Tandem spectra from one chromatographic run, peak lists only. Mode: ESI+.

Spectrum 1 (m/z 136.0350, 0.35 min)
78.9971  3
91.0544  11
94.0399  3
97.0077  12
99.0032  14
104.0084  3
111.0232  3
113.0189  40
119.0353  3
119.0489  4
122.0193  100
131.0192  3
136.0349  30

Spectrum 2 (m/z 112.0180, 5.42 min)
61.0172  4
70.9421  100
71.9405  10
88.9524  72
89.0020  39
98.0073  23
106.9630  10

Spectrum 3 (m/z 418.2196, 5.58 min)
119.0855  100
120.0888  89
121.0922  26
122.0959  3

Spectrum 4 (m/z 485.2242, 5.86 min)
78.0541  6
198.9741  100
214.9895  9
393.1775  54
485.2211  18

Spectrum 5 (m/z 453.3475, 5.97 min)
57.0703  4
76.0928  4
155.0101  11
155.1585  4
169.9135  4
187.1235  7
212.1297  6
299.2577  10
355.2368  7
453.3479  100

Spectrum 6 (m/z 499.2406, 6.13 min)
59.0499  5
66.9034  5
73.0391  6
88.0398  7
154.8779  6
198.9740  100
213.2316  7
216.9851  7
314.2772  16
407.1933  72

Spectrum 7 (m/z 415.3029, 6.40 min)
87.9669  2
115.0364  27
119.0854  54
415.3028  100

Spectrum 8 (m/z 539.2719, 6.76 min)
76.0098  3
124.9370  8
198.9740  100
216.9849  5
244.9564  4
316.9696  4
383.8153  4
447.2256  54
456.3322  5
539.2706  19

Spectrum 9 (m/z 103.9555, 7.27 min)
58.0656  27
60.0812  6
62.9294  100
97.0075  17

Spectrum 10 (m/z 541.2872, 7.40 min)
64.9778  15
71.0587  4
110.9625  4
124.9373  8
183.9182  5
196.0954  5
198.9740  100
200.9517  16
283.2610  5
293.9483  4
340.3202  9
341.3239  5
449.2407  74
541.2874  17

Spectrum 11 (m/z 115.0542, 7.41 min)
56.9621  6
71.0294  36
72.0809  10
72.9374  14
73.9378  10
74.9378  12
90.9477  10
115.0542  100

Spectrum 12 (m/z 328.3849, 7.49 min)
62.0605  50
62.0632  8
63.0636  10
64.0648  5
68.9530  5
301.7354  6
328.3845  100

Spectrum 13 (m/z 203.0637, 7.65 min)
54.0854  4
64.9780  5
111.9682  17
129.9787  11
134.0861  5
139.1656  4
150.9240  4
151.1560  5
203.0634  100

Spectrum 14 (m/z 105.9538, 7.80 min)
64.9276  100
65.0264  15
65.9717  4
66.0342  5
97.0080  6

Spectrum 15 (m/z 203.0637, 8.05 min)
111.9682  14
129.9790  10
142.0171  5
203.0635  100

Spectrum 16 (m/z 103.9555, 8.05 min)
58.0656  22
60.0812  4
62.9295  100

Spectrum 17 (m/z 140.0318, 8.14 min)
57.9352  14
72.9379  2
74.0967  100
98.9615  6
98.9844  6
114.0890  8
116.0929  2
116.9718  70

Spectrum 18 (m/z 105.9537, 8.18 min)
64.9276  100
65.0263  15
66.0341  10
88.0757  5

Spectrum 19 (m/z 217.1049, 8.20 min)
57.9849  3
58.9989  3
80.9480  100
90.9766  23
116.9672  4
119.0222  4
217.1045  32

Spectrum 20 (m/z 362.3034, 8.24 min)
65.9895  4
69.8877  5
90.9766  100
112.8622  6
158.9639  52
167.1944  5
226.9514  12
229.0004  6
362.3039  37

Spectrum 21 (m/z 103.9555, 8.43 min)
58.0656  17
60.0812  3
61.0401  2
62.9294  100

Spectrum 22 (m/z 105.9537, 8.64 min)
51.2100  5
52.4873  4
61.1826  4
64.9276  100
65.0264  23
65.3384  5
67.1952  4
104.2376  4

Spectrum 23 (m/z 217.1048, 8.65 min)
80.9480  100
90.9767  28
171.8689  4
217.1046  48

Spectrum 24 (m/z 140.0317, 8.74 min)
57.9352  6
74.0967  100
98.9841  5
114.0891  8
116.9718  37

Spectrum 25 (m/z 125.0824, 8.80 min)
55.9447  2
83.0604  6
84.0444  8
84.0555  5
84.0638  5
116.9719  3
125.0822  100

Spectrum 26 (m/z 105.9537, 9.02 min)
64.9276  100
65.0263  11
66.0341  5
83.8918  7

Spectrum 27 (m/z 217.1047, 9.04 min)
80.9480  100
90.9767  31
180.0716  5
217.1044  72

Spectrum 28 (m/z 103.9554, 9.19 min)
58.0655  12
60.0812  5
62.9294  100

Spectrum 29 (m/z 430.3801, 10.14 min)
52.9705  6
57.0732  5
90.9768  69
91.0523  5
113.9817  5
158.9639  36
164.0833  46
165.0912  100
169.0806  7
171.9631  6
205.1217  17
224.0371  5
226.9516  34
297.8745  6
390.8301  6
430.3801  90

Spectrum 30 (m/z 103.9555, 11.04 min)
51.8872  3
62.9294  100
77.3105  4
78.9988  3

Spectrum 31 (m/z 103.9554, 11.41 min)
59.2062  3
62.9295  100
84.6259  4
90.6761  3

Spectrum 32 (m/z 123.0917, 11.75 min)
53.0390  1
64.9274  1
67.0547  1
82.0654  2
83.0605  2
90.9634  1
123.0917  100

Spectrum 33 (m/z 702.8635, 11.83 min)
90.9767  55
112.9930  2
158.9640  63
226.9515  100
294.9370  5
362.9277  17

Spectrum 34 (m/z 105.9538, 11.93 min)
60.9869  6
64.9277  77
78.9972  14
97.0077  100
99.0033  10

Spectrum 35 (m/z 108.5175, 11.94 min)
67.9352  82
68.9430  4
70.9420  4
77.0013  11
85.0069  50
85.9455  4
86.0065  100
88.9524  3
94.0121  6
95.0117  11
103.9562  2

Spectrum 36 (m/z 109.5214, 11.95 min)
67.9352  5
72.9373  6
77.9989  18
86.0064  7
87.0040  100
90.9476  4
96.0092  5

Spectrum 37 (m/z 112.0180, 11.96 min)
70.9421  100
71.9405  6
79.9967  2
88.0043  11
88.9524  43
89.0020  95
97.0095  6
98.0072  53
106.9630  9
107.0124  2

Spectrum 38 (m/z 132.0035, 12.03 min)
60.0812  2
62.9294  43
72.9374  100
73.0286  6
80.9929  2
88.0042  62
89.0019  28
90.9032  44
90.9476  58
97.0094  37
98.0071  16
99.0032  40
100.0242  4
103.9551  3
104.0085  2
108.9138  6
108.9583  15
113.9636  66
115.9640  12
116.9722  2
117.9597  5
121.9661  40
122.0191  82
126.9245  3
132.0034  2

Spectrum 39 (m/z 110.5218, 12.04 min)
72.9373  6
77.9989  15
87.0041  100
88.0042  9
90.9476  4
96.0093  7
97.0095  4

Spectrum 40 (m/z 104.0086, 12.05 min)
58.0656  2
60.9869  6
62.9294  33
78.9972  16
97.0076  100
99.0032  8

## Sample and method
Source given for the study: environmental samples
Acquired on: Q Exactive
Sample: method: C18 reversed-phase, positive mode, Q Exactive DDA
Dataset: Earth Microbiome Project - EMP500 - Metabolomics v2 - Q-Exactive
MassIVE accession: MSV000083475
